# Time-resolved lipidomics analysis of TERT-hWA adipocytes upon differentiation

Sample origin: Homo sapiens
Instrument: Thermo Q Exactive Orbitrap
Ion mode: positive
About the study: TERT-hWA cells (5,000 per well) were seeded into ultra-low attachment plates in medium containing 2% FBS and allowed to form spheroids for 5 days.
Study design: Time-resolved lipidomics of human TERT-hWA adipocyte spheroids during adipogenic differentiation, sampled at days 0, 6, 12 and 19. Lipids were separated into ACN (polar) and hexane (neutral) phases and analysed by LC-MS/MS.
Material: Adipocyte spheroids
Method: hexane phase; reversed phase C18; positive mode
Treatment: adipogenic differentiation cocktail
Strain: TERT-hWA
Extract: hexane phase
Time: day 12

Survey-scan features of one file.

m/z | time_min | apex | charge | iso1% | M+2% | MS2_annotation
356.2280 | 0.82 | 8.5e5 | - | - | - |
254.1600 | 0.82 | 7.8e5 | - | - | - |
446.2964 | 0.82 | 6.5e5 | - | - | - |
342.2485 | 0.82 | 6.2e5 | - | - | - |
282.1912 | 0.82 | 6.2e5 | - | - | - |
282.1550 | 0.82 | 5.2e5 | - | - | - |
416.2493 | 0.82 | 5.2e5 | - | - | - |
362.1592 | 0.82 | 4.9e5 | - | - | - |
372.2593 | 0.82 | 4.9e5 | - | - | - |
251.1855 | 0.86 | 3.1e6 | 1 | 12 | 9 | C12H27O5+
355.2439 | 0.86 | 3.0e6 | - | - | - |
286.1262 | 0.86 | 2.3e6 | - | - | - |
268.2120 | 0.86 | 1.7e6 | - | - | - |
296.2433 | 0.86 | 1.0e6 | - | - | - |
322.2378 | 0.86 | 9.5e5 | - | - | - | C19H32NO3+
325.2568 | 0.86 | 9.4e5 | - | - | - |
285.1673 | 0.86 | 9.3e5 | - | - | - |
294.2430 | 0.86 | 9.3e5 | - | - | - | C18H32NO2+
308.2433 | 0.86 | 8.3e5 | - | - | - |
444.2446 | 0.86 | 7.7e5 | - | - | - | C18H38NO11+
312.2381 | 0.86 | 7.0e5 | - | - | - | C14H34NO6+
292.2120 | 0.86 | 6.4e5 | - | - | - |
273.1673 | 0.86 | 6.2e5 | - | - | - |
255.1573 | 0.86 | 5.6e5 | - | - | - |
400.2180 | 0.86 | 4.9e5 | - | - | - |
326.2173 | 0.86 | 4.4e5 | - | - | - |
252.2171 | 0.91 | 3.8e6 | - | - | - |
322.1862 | 0.91 | 1.0e6 | - | - | - |
323.2178 | 0.91 | 6.7e5 | - | - | - |
277.1284 | 0.91 | 5.0e5 | - | - | - | C12H21O7+
262.1287 | 0.95 | 1.1e6 | - | - | - | C11H20NO6+
353.2283 | 0.95 | 1.1e6 | - | - | - |
327.0081 | 1.00 | 9.6e5 | - | - | - |
329.0051 | 1.00 | 9.1e5 | - | - | - |
257.1286 | 1.00 | 8.9e5 | - | - | - | C15H17N2O2+
374.0631 | 1.00 | 5.1e5 | - | - | - |
372.0661 | 1.00 | 5.0e5 | - | - | - |
279.0935 | 1.00 | 4.6e5 | 1 | 18 | - |
318.1912 | 1.09 | 7.3e5 | - | - | - | C15H28NO6+
354.2851 | 1.31 | 1.7e6 | 1 | 17 | - | C17H40NO6+
348.2383 | 1.40 | 6.6e6 | 1 | 19 | - |
320.2070 | 1.40 | 6.4e6 | 1 | 16 | 2 | C15H30NO6+
325.1624 | 1.40 | 4.8e5 | - | - | - |
294.2066 | 1.49 | 8.6e6 | 1 | 19 | 2 | C17H28NO3+
322.2378 | 1.49 | 7.6e6 | 1 | 19 | - |
277.1801 | 1.49 | 5.9e5 | - | - | - |
267.1957 | 1.58 | 3.7e6 | 1 | 17 | - | C16H27O3+
312.2535 | 1.58 | 1.7e6 | 1 | 18 | - | C18H34NO3+
358.2015 | 1.62 | 9.8e7 | 1 | 23 | 3 | C21H28NO4+
313.1435 | 1.62 | 8.0e7 | 1 | 21 | 2 |
335.1255 | 1.62 | 1.4e7 | 1 | 20 | 2 |
351.0997 | 1.62 | 2.5e6 | 1 | 19 | - |
330.1701 | 1.62 | 2.4e6 | 1 | 17 | - | C19H24NO4+
344.1858 | 1.62 | 1.6e6 | 1 | 19 | - | C20H26NO4+
372.2171 | 1.62 | 5.4e5 | - | - | - |
267.1723 | 1.80 | 1.7e6 | 1 | 14 | - | C12H28O4P+
312.2301 | 1.80 | 6.4e5 | 1 | 15 | - |
279.1593 | 1.85 | 7.9e6 | 1 | 18 | 1 | C16H23O4+
324.2171 | 1.85 | 6.7e6 | 1 | 19 | 2 |
301.1413 | 1.85 | 1.7e6 | 1 | 18 | - |
406.2804 | 1.85 | 1.2e6 | 1 | 19 | - |
399.2510 | 1.89 | 8.8e5 | 1 | 18 | - |
259.1907 | 1.89 | 4.9e5 | - | - | - |
732.5473 | 1.98 | 4.3e5 | 1 | 46 | 11 |
688.5210 | 2.03 | 6.5e5 | 1 | 39 | 10 |
644.4948 | 2.07 | 9.3e5 | 1 | 36 | 8 |
600.4685 | 2.11 | 1.2e6 | 1 | 33 | 7 |
344.2351 | 2.16 | 8.5e5 | 1 | 20 | - |
299.1771 | 2.16 | 4.6e5 | 1 | 19 | - |
556.4424 | 2.21 | 1.6e6 | 1 | 30 | 7 |
512.4162 | 2.25 | 2.0e6 | 1 | 29 | 5 | C26H58NO8+
590.4267 | 2.25 | 5.5e5 | 1 | 32 | 7 |
468.3898 | 2.30 | 2.3e6 | 1 | 27 | 5 |
546.4005 | 2.30 | 1.2e6 | 1 | 30 | 6 | C29H56NO8+
448.2908 | 2.30 | 1.2e6 | 1 | 23 | - |
403.2329 | 2.30 | 6.0e5 | 1 | 21 | - |
424.3635 | 2.39 | 2.6e6 | 1 | 24 | 3 |
502.3742 | 2.39 | 2.4e6 | 1 | 29 | 5 | C27H52NO7+
458.3479 | 2.43 | 3.0e6 | 1 | 27 | 5 |
380.3372 | 2.43 | 2.0e6 | 1 | 23 | 2 |
408.3687 | 2.43 | 4.8e5 | 1 | 29 | - |
486.3793 | 2.43 | 4.6e5 | 1 | 32 | 5 |
414.3217 | 2.52 | 2.7e6 | 1 | 25 | 4 | C23H44NO5+
336.3109 | 2.52 | 1.2e6 | 1 | 19 | 2 |
442.3531 | 2.52 | 7.4e5 | 1 | 29 | - |
364.3422 | 2.52 | 6.7e5 | 1 | 23 | - |
370.2953 | 2.57 | 1.7e6 | 1 | 23 | 2 | C21H40NO4+
398.3268 | 2.57 | 1.1e6 | 1 | 27 | 3 |
343.2033 | 2.61 | 2.2e6 | 1 | 20 | - | C18H32O4P+
388.2613 | 2.61 | 1.9e6 | 1 | 22 | - |
320.3161 | 2.61 | 4.4e5 | 1 | 19 | - |
354.3004 | 2.66 | 4.7e5 | 1 | 21 | - |
468.3901 | 3.02 | 4.5e5 | 1 | 26 | - |
424.3637 | 3.11 | 5.8e5 | 1 | 25 | - |
380.3374 | 3.19 | 6.1e5 | 1 | 21 | - |
336.3110 | 3.28 | 6.1e5 | 1 | 20 | - |
516.3903 | 3.28 | 4.4e5 | 1 | 30 | - |
315.2321 | 3.46 | 2.1e6 | 1 | 23 | - |
472.3640 | 3.46 | 4.6e5 | 1 | 27 | - |
360.3111 | 3.59 | 6.0e5 | 1 | 21 | - |
380.2799 | 3.64 | 1.9e6 | 1 | 24 | - |
335.2219 | 3.64 | 1.4e6 | 1 | 23 | - |
357.2039 | 3.64 | 5.4e5 | - | - | - |
404.3011 | 3.90 | 7.5e7 | 1 | 22 | 3 | C21H42NO6+
432.3323 | 3.90 | 6.1e7 | 1 | 26 | 4 |
409.2562 | 3.90 | 2.1e7 | 1 | 23 | 3 |
425.2304 | 3.90 | 6.4e6 | 1 | 21 | 6 |
271.1905 | 3.90 | 6.3e6 | 1 | 17 | - | C15H27O4+
795.5233 | 3.90 | 1.4e6 | 1 | 47 | - | C42H76NaO12+
418.3167 | 3.90 | 8.9e5 | 1 | 27 | - |
367.2271 | 3.99 | 2.7e6 | 1 | 25 | - | C24H31O3+
374.2693 | 4.03 | 1.2e6 | 1 | 23 | - |
402.3009 | 4.03 | 8.4e5 | - | - | - |
394.2957 | 4.12 | 5.5e5 | 1 | 25 | - |
349.2376 | 4.12 | 4.9e5 | - | - | - | C21H33O4+
412.2850 | 4.17 | 2.2e6 | 1 | 30 | 4 |
554.1767 | 4.17 | 6.0e5 | 1 | 50 | 32 |
422.3268 | 5.10 | 2.4e6 | 1 | 27 | 4 | C25H44NO4+
377.2689 | 5.10 | 1.8e6 | 1 | 25 | - | C23H37O4+
399.2509 | 5.10 | 7.3e5 | 1 | 25 | - |
448.3212 | 5.23 | 1.3e6 | 1 | 30 | - |
628.1951 | 5.23 | 7.8e5 | 1 | 55 | 39 |
393.2977 | 5.28 | 5.5e5 | 1 | 30 | - |
284.2949 | 5.37 | 1.8e6 | 1 | 20 | - |
634.4471 | 5.37 | 1.4e6 | 1 | 47 | - |
571.3786 | 5.37 | 6.5e5 | - | - | - |
391.2846 | 5.55 | 1.1e9 | 1 | 26 | 4 |
436.3424 | 5.55 | 1.9e8 | 1 | 28 | 5 |
413.2664 | 5.55 | 9.3e7 | 1 | 26 | 4 |
803.5435 | 5.55 | 5.3e7 | 1 | 53 | 15 |
279.1592 | 5.55 | 2.3e7 | 1 | 21 | 2 | C16H23O4+
429.2406 | 5.55 | 1.7e7 | 1 | 26 | 4 |
798.5881 | 5.55 | 1.6e7 | 1 | 59 | 14 |
261.1487 | 5.55 | 3.6e6 | 1 | 18 | - | C16H21O3+
819.5174 | 5.55 | 2.6e6 | 1 | 57 | 19 |
478.3895 | 5.55 | 2.3e6 | 1 | 34 | - |
481.2535 | 5.55 | 1.1e6 | 1 | 40 | - |
408.3105 | 5.55 | 1.0e6 | - | - | - |
473.3238 | 5.55 | 7.9e5 | 1 | 28 | - |
471.2257 | 5.55 | 7.5e5 | - | - | - |
321.2063 | 5.55 | 4.9e5 | - | - | - | C19H29O4+
454.2931 | 5.59 | 5.1e6 | 1 | 25 | - |
422.3269 | 5.59 | 4.1e6 | 1 | 27 | - | C25H44NO4+
492.4051 | 5.59 | 4.0e6 | 1 | 36 | 8 |
391.3059 | 5.59 | 3.2e6 | - | - | - |
436.3739 | 5.59 | 9.2e5 | 1 | 32 | - |
478.3532 | 5.59 | 6.7e5 | 1 | 35 | - |
413.2377 | 5.59 | 5.8e5 | - | - | - |
371.3159 | 5.72 | 4.0e7 | 1 | 24 | 3 | Di(2-ethylhexyl) adipate, C22H42O4 [M+H]+
416.3737 | 5.72 | 2.8e7 | 1 | 27 | 4 |
388.3426 | 5.72 | 1.8e7 | 1 | 24 | 3 | C22H42O4 [M+NH4]+
393.2982 | 5.72 | 1.5e7 | 1 | 24 | 3 |
783.5749 | 5.72 | 4.5e6 | 1 | 54 | 12 |
409.2719 | 5.72 | 1.9e6 | 1 | 26 | - |
763.6062 | 5.72 | 1.0e6 | - | - | - | C44H84NaO8+
259.1906 | 5.72 | 8.6e5 | 1 | 15 | - |
402.3578 | 5.72 | 7.7e5 | - | - | - |
442.3316 | 5.77 | 6.1e5 | - | - | - | C28H44NO3+
425.3056 | 5.77 | 4.8e5 | 1 | 37 | - |
405.3003 | 5.81 | 2.1e6 | 1 | 27 | 4 | C25H41O4+
450.3582 | 5.81 | 1.8e6 | 1 | 35 | 5 | C27H48NO4+
470.3635 | 5.81 | 4.4e5 | - | - | - |
427.2824 | 5.86 | 1.0e6 | 1 | 30 | - |
590.3976 | 5.86 | 5.4e5 | 1 | 39 | 13 |
338.3419 | 6.04 | 5.0e5 | 1 | 26 | - |
481.2845 | 6.09 | 7.6e5 | 1 | 34 | - |
504.3605 | 6.13 | 5.0e6 | 1 | 32 | 6 |
476.3293 | 6.13 | 3.2e6 | 1 | 31 | 7 |
459.3026 | 6.13 | 1.1e6 | 1 | 32 | 6 |
702.2139 | 6.13 | 8.4e5 | 1 | 62 | 46 |
831.5750 | 6.22 | 6.4e5 | 1 | 59 | 19 | C50H80NaO8+
419.3159 | 6.27 | 2.7e7 | 1 | 29 | 5 | C26H43O4+
464.3738 | 6.27 | 2.2e7 | 1 | 31 | 5 |
441.2978 | 6.27 | 1.5e7 | 1 | 28 | 5 | C26H42NaO4+
859.6062 | 6.27 | 1.6e6 | 1 | 57 | 17 | C52H84NaO8+
482.3243 | 6.27 | 4.7e5 | 1 | 36 | - | C28H45NNaO4+
520.4366 | 6.27 | 4.5e5 | 1 | 41 | 7 |
457.2719 | 6.31 | 3.4e6 | 1 | 29 | 6 |
548.3869 | 6.54 | 7.0e6 | 1 | 34 | 7 |
503.3289 | 6.54 | 4.9e6 | 1 | 32 | 6 |
520.3556 | 6.54 | 3.1e6 | 1 | 32 | 5 | C30H51NO4P+
442.3318 | 6.54 | 1.5e6 | 1 | 32 | - | C28H44NO3+
470.3634 | 6.54 | 1.0e6 | 1 | 36 | - |
425.3054 | 6.54 | 7.9e5 | 1 | 33 | - | C28H41O3+
525.3110 | 6.54 | 7.7e5 | 1 | 32 | - |
604.4495 | 6.54 | 7.6e5 | 1 | 36 | - |
450.3372 | 6.54 | 5.3e5 | 1 | 32 | - | C30H44NO2+
312.3262 | 6.71 | 9.2e5 | 1 | 21 | - |
478.3896 | 6.80 | 1.1e7 | 1 | 31 | 6 | C29H52NO4+
433.3318 | 6.80 | 9.7e6 | 1 | 30 | 5 |
455.3137 | 6.80 | 6.8e6 | 1 | 30 | 5 |
471.2877 | 6.80 | 1.9e6 | 1 | 28 | 5 |
338.3419 | 6.80 | 8.1e5 | 1 | 22 | - | C22H44NO+
358.2016 | 6.80 | 6.1e5 | 1 | 24 | - |
324.2172 | 6.93 | 7.2e5 | - | - | - | C18H30NO4+
552.1975 | 6.98 | 6.5e5 | 1 | 50 | 31 |
612.1642 | 7.02 | 4.5e5 | 1 | 54 | 39 |
776.2332 | 7.07 | 6.4e5 | 1 | 72 | 57 |
647.4230 | 7.11 | 9.1e5 | 1 | 47 | 12 |
710.4915 | 7.11 | 6.6e5 | 1 | 49 | - |
520.4367 | 7.29 | 4.4e5 | 1 | 35 | - | C32H58NO4+
447.3475 | 7.33 | 2.5e7 | 1 | 31 | 5 |
492.4053 | 7.33 | 2.1e7 | 1 | 32 | 6 | C30H54NO4+
469.3294 | 7.33 | 1.6e7 | 1 | 31 | 5 |
485.3034 | 7.33 | 3.8e6 | 1 | 31 | 6 |
915.6692 | 7.33 | 2.0e6 | 1 | 63 | 21 |
534.3949 | 7.33 | 4.6e5 | 1 | 47 | - |
616.4367 | 7.46 | 6.9e5 | 1 | 45 | 13 |
548.4679 | 7.64 | 6.1e5 | - | - | - |
425.3632 | 7.73 | 7.2e5 | 1 | 30 | - | DINCH, C26H48O4 [M+H]+
470.4210 | 7.73 | 6.2e5 | 1 | 29 | - |
461.3632 | 7.77 | 3.1e6 | 1 | 32 | 5 | C29H49O4+
506.4212 | 7.77 | 2.8e6 | 1 | 33 | 6 | C31H56NO4+
483.3453 | 7.82 | 2.4e6 | 1 | 33 | 5 |
499.3191 | 7.82 | 6.1e5 | 1 | 34 | 7 |
850.2526 | 8.04 | 4.9e5 | 1 | 78 | 65 |
516.4270 | 8.08 | 6.2e5 | 1 | 30 | - | C29H54O6 [M+NH4]+
626.2167 | 8.22 | 6.6e5 | 1 | 57 | 39 |
553.3909 | 8.40 | 1.1e6 | 1 | 33 | - |
531.4089 | 8.40 | 8.3e5 | 1 | 36 | - |
576.4668 | 8.40 | 4.5e5 | 1 | 36 | - |
559.4341 | 9.27 | 9.4e5 | 1 | 33 | - |
554.4788 | 9.27 | 5.8e5 | 1 | 36 | - | DG 30:2, C33H60O5 [M+NH4]+
616.4367 | 9.31 | 2.3e6 | 1 | 43 | 10 |
571.3787 | 9.31 | 2.2e6 | 1 | 44 | 11 |
588.4056 | 9.31 | 5.9e5 | 1 | 47 | - |
609.3348 | 9.31 | 4.6e5 | 1 | 33 | - |
547.4001 | 9.36 | 1.8e6 | 1 | 35 | 15 |
569.3818 | 9.36 | 1.3e6 | 1 | 34 | - |
592.4579 | 9.36 | 8.8e5 | 1 | 40 | - |
738.5229 | 9.36 | 4.9e5 | 1 | 52 | 14 |
536.1664 | 9.54 | 2.4e6 | 1 | 47 | 30 |
514.3086 | 9.98 | 9.5e5 | 1 | 38 | 8 |
301.1414 | 10.12 | 6.1e5 | - | - | - |
571.3790 | 10.25 | 9.2e5 | 1 | 40 | 9 |
509.5050 | 10.25 | 5.3e5 | 1 | 34 | - | C32H65N2O2+
658.5201 | 10.34 | 9.7e5 | 1 | 47 | 13 |
630.4889 | 10.34 | 5.2e5 | 1 | 44 | 11 |
531.4416 | 10.34 | 5.1e5 | 1 | 38 | - | C34H59O4+
513.3713 | 10.39 | 8.5e5 | 1 | 37 | - |
587.4649 | 10.52 | 5.9e6 | 1 | 38 | 7 | C35H64NaO5+
582.5096 | 10.52 | 4.8e6 | 1 | 39 | 8 | DG 32:2, C35H64O5 [M+NH4]+
561.4495 | 10.52 | 1.4e6 | 1 | 37 | - |
603.4388 | 10.52 | 1.3e6 | - | - | - |
610.5409 | 10.52 | 8.2e5 | - | - | - |
694.4956 | 10.61 | 2.3e6 | 1 | 41 | 12 |
663.4539 | 10.65 | 1.4e8 | 1 | 47 | 11 | Tris(2,4-di-tert-butylphenyl)phosphate, C42H63O4P [M+H]+
680.4801 | 10.65 | 1.2e8 | 1 | 46 | 11 |
708.5112 | 10.65 | 5.9e7 | 1 | 48 | 12 |
685.4351 | 10.65 | 2.1e7 | 1 | 48 | 11 |
764.5736 | 10.65 | 1.4e7 | 1 | 51 | 15 |
723.5099 | 10.65 | 5.8e6 | 1 | 52 | 14 |
750.5577 | 10.65 | 4.8e6 | 1 | 59 | 16 |
736.5422 | 10.65 | 3.0e6 | 1 | 49 | 15 |
726.4616 | 10.65 | 1.9e6 | 1 | 51 | 14 |
778.5903 | 10.65 | 9.9e5 | 1 | 66 | 15 |
556.4938 | 10.65 | 9.5e5 | 1 | 31 | 8 | DG 30:1, C33H62O5 [M+NH4]+
722.5278 | 10.65 | 7.6e5 | - | - | - |
824.5220 | 10.65 | 6.7e5 | 1 | 45 | 18 |
753.4235 | 10.65 | 6.3e5 | 1 | 56 | - |
792.6058 | 10.65 | 5.3e5 | 1 | 51 | - |
610.1843 | 10.74 | 7.6e6 | 1 | 57 | 38 |
701.4092 | 10.74 | 4.0e6 | 1 | 48 | 14 |
537.3955 | 11.11 | 1.4e6 | 1 | 33 | - |
532.4403 | 11.11 | 8.6e5 | 1 | 27 | - |
560.4715 | 11.11 | 5.0e5 | 1 | 38 | 14 |
624.5205 | 11.15 | 1.7e6 | 1 | 42 | - | C37H66O6 [M+NH4]+
629.4762 | 11.15 | 1.2e6 | 1 | 40 | 9 |
652.5520 | 11.15 | 6.0e5 | 1 | 46 | 13 |
598.5050 | 11.15 | 5.6e5 | 1 | 39 | - | C35H64O6 [M+NH4]+
645.4499 | 11.15 | 4.7e5 | 1 | 38 | - |
324.2171 | 11.24 | 7.0e5 | 1 | 20 | - | C18H30NO4+
736.6094 | 11.29 | 4.3e5 | 1 | 44 | 28 | C44H82NO7+
741.5648 | 11.33 | 4.4e5 | 1 | 47 | 11 |
358.2014 | 11.46 | 4.8e5 | - | - | - |
537.5359 | 11.74 | 1.4e7 | 1 | 37 | 7 |
559.5177 | 11.74 | 6.9e6 | 1 | 36 | 7 |
582.5936 | 11.74 | 5.4e6 | 1 | 39 | 8 |
638.6561 | 11.74 | 7.1e5 | 1 | 48 | 8 |
575.4912 | 11.74 | 5.6e5 | 1 | 38 | - |
684.2031 | 11.82 | 8.8e6 | 1 | 63 | 48 |
653.4333 | 11.82 | 6.3e5 | 1 | 47 | - |
632.5038 | 11.87 | 1.5e6 | 1 | 45 | 11 |
660.5349 | 11.87 | 7.6e5 | 1 | 48 | 13 |
631.4700 | 11.87 | 7.2e5 | 1 | 43 | - |
615.4962 | 11.91 | 3.1e6 | 1 | 42 | 9 |
610.5408 | 11.91 | 2.8e6 | 1 | 41 | - |
722.5144 | 11.96 | 2.1e6 | 1 | 53 | 16 |
750.5455 | 11.96 | 2.1e6 | 1 | 53 | 14 |
727.4695 | 11.96 | 1.5e6 | 1 | 56 | 14 |
743.4435 | 11.96 | 5.3e5 | 1 | 53 | 21 |
705.4872 | 11.96 | 4.5e5 | 1 | 46 | - |
589.4807 | 12.00 | 8.6e6 | 1 | 38 | 8 | C35H66O5 [M+Na]+
584.5254 | 12.00 | 7.0e6 | 1 | 39 | 8 | DG 32:1, C35H66O5 [M+NH4]+
605.4546 | 12.00 | 1.8e6 | 1 | 35 | 9 |
436.3426 | 12.00 | 1.4e6 | 1 | 30 | 5 |
612.5567 | 12.00 | 1.1e6 | 1 | 41 | - |
679.4313 | 12.05 | 9.4e5 | 1 | 48 | - |
724.4892 | 12.05 | 7.5e5 | 1 | 55 | 12 |
563.4653 | 12.05 | 7.0e5 | 1 | 35 | 9 |
624.2368 | 12.41 | 3.3e6 | 1 | 57 | 38 |
652.5515 | 12.46 | 1.6e7 | 1 | 44 | - |
657.5065 | 12.46 | 9.7e6 | 1 | 43 | 10 |
680.5824 | 12.46 | 5.1e6 | 1 | 45 | 11 |
673.4804 | 12.46 | 3.3e6 | 1 | 41 | 12 |
626.5360 | 12.63 | 9.3e6 | 1 | 41 | 9 |
631.4912 | 12.63 | 5.3e6 | 1 | 41 | 10 |
654.5656 | 12.63 | 3.3e6 | 1 | 43 | 9 |
610.5404 | 12.63 | 2.7e6 | 1 | 39 | 8 |
605.5851 | 12.63 | 2.1e6 | 1 | 38 | 9 |
647.4652 | 12.63 | 1.7e6 | 1 | 43 | 12 |
743.5800 | 12.68 | 1.5e6 | 1 | 48 | 13 |
738.6247 | 12.68 | 1.5e6 | 1 | 49 | 15 |
766.6555 | 12.68 | 4.3e5 | 1 | 54 | 18 |
770.5424 | 12.77 | 4.9e5 | 1 | 49 | 17 |
548.5045 | 12.90 | 1.2e8 | 1 | 38 | 8 |
576.5351 | 12.90 | 2.0e7 | 1 | 41 | 9 |
744.5268 | 12.90 | 5.2e5 | 1 | 58 | 18 |
569.4333 | 12.95 | 1.4e7 | 1 | 38 | 9 |
553.4591 | 12.95 | 6.0e6 | 1 | 42 | 8 |
475.4151 | 12.95 | 4.3e6 | 1 | 33 | 7 |
531.4780 | 12.95 | 1.9e6 | 1 | 41 | 9 |
562.5197 | 12.95 | 1.0e6 | 1 | 39 | 9 |
419.3522 | 12.95 | 9.9e5 | 1 | 32 | - | C27H47O3+
548.4604 | 12.95 | 8.6e5 | 1 | 39 | - |
703.4722 | 12.95 | 6.9e5 | 1 | 55 | - |
407.2946 | 12.95 | 5.9e5 | 1 | 25 | - |
548.5397 | 12.95 | 5.5e5 | 1 | 38 | - |
758.2220 | 13.04 | 5.3e6 | 1 | 73 | 58 |
643.5277 | 13.26 | 8.4e5 | 1 | 40 | 8 |
638.5724 | 13.26 | 7.3e5 | 1 | 43 | - | C39H76NO5+
565.5674 | 13.31 | 8.0e6 | 1 | 41 | 8 |
587.5491 | 13.31 | 3.9e6 | 1 | 41 | 7 |
610.6252 | 13.31 | 2.6e6 | 1 | 42 | 9 |
666.6878 | 13.31 | 5.1e5 | 1 | 43 | - |
617.5121 | 13.40 | 2.7e6 | 1 | 41 | 9 | C37H70NaO5+
612.5568 | 13.40 | 1.8e6 | 1 | 41 | 9 | DG 34:1, C37H70O5 [M+NH4]+
633.4859 | 13.40 | 5.9e5 | 1 | 39 | - |
813.6583 | 13.49 | 4.8e5 | 1 | 54 | 17 |
591.4965 | 13.53 | 1.1e6 | 1 | 38 | 8 |
586.5413 | 13.53 | 5.4e5 | - | - | - |
701.5120 | 13.58 | 1.4e6 | 1 | 44 | 15 |
709.6174 | 13.58 | 7.7e5 | - | - | - |
685.5381 | 13.62 | 4.1e6 | 1 | 47 | 12 |
698.2554 | 13.66 | 4.7e6 | 1 | 67 | 50 |
680.5828 | 13.84 | 6.0e6 | 1 | 45 | - | TG 38:2, C41H74O6 [M+NH4]+
708.6139 | 13.84 | 1.6e6 | - | - | - |
706.5984 | 13.84 | 4.8e5 | 1 | 49 | - | TG 40:3, C43H76O6 [M+NH4]+
771.6109 | 13.89 | 6.6e5 | 1 | 50 | 14 |
659.5219 | 13.93 | 2.8e7 | 1 | 43 | 10 | C39H72O6 [M+Na]+
675.4958 | 13.93 | 8.0e6 | 1 | 41 | 13 |
668.5817 | 13.93 | 9.3e5 | 1 | 46 | 13 |
766.6555 | 13.93 | 9.2e5 | 1 | 50 | 19 | C46H88NO7+
381.2995 | 13.93 | 6.6e5 | 1 | 23 | - | C23H41O4+
654.5095 | 13.93 | 6.1e5 | 1 | 38 | - |
724.6448 | 13.93 | 5.5e5 | 1 | 54 | - |
710.6273 | 13.93 | 5.1e5 | 1 | 50 | 13 |
654.5672 | 13.97 | 8.5e7 | 1 | 43 | 10 | TG 36:1, C39H72O6 [M+NH4]+
682.5975 | 13.97 | 2.0e7 | 1 | 44 | 11 |
738.6605 | 13.97 | 8.7e5 | 1 | 51 | 12 | C45H88NO6+
727.5073 | 13.97 | 4.9e5 | 1 | 46 | - |
628.5517 | 14.02 | 5.1e6 | 1 | 42 | 9 | C37H70O6 [M+NH4]+
740.6394 | 14.02 | 4.5e5 | 1 | 49 | - |
633.5072 | 14.06 | 2.0e6 | 1 | 40 | 9 | C37H70O6 [M+Na]+
647.4597 | 14.20 | 2.6e7 | 1 | 47 | 11 |
772.5584 | 14.20 | 3.6e6 | 1 | 47 | 17 |
832.2410 | 14.20 | 2.5e6 | 1 | 78 | 67 |
777.5137 | 14.20 | 2.1e6 | 1 | 50 | 16 |
793.4866 | 14.20 | 1.1e6 | 1 | 43 | 22 |
800.5897 | 14.20 | 6.6e5 | 1 | 54 | - |
780.5935 | 14.29 | 7.5e5 | 1 | 58 | 18 |
808.6245 | 14.29 | 4.6e5 | 1 | 60 | - |
429.2408 | 14.29 | 4.4e5 | 1 | 26 | - |
785.5484 | 14.29 | 4.4e5 | 1 | 48 | - |
569.4339 | 14.33 | 8.5e5 | 1 | 39 | 10 |
868.5887 | 14.43 | 4.7e5 | 1 | 67 | 23 |
802.6061 | 14.43 | 4.4e5 | 1 | 50 | - |
778.5782 | 14.56 | 3.0e6 | 1 | 60 | - |
806.6094 | 14.56 | 1.2e6 | 1 | 60 | - |
783.5333 | 14.56 | 9.4e5 | 1 | 56 | - |
799.5074 | 14.56 | 5.5e5 | 1 | 57 | - |
841.6899 | 14.60 | 2.6e6 | 1 | 56 | - |
836.7346 | 14.60 | 2.4e6 | 1 | 52 | - |
857.6635 | 14.60 | 5.1e5 | 1 | 58 | 23 |
815.6743 | 14.74 | 6.8e5 | 1 | 54 | 17 |
810.7188 | 14.74 | 5.8e5 | 1 | 55 | 16 |
708.6141 | 14.78 | 3.2e6 | 1 | 47 | - | TG 40:2, C43H78O6 [M+NH4]+
772.2746 | 14.78 | 2.4e6 | 1 | 75 | 56 |
713.5694 | 14.78 | 2.4e6 | 1 | 45 | 12 |
839.6741 | 14.78 | 8.3e5 | 1 | 55 | - |
834.7190 | 14.78 | 8.2e5 | 1 | 58 | - | C51H96NO7+
729.5437 | 14.78 | 7.0e5 | 1 | 48 | 16 |
593.5986 | 14.87 | 1.6e6 | 1 | 41 | 9 |
615.5805 | 14.87 | 7.1e5 | 1 | 43 | 9 |
860.7343 | 14.87 | 4.7e5 | 1 | 61 | - |
865.6899 | 14.87 | 4.6e5 | 1 | 57 | - |
638.6566 | 14.87 | 4.4e5 | 1 | 46 | - |
739.5849 | 14.96 | 1.7e6 | 1 | 50 | 13 | C45H80O6 [M+Na]+
755.5596 | 14.96 | 5.3e5 | 1 | 45 | - |
734.6296 | 15.01 | 2.9e6 | 1 | 52 | 26 | TG 42:3, C45H80O6 [M+NH4]+
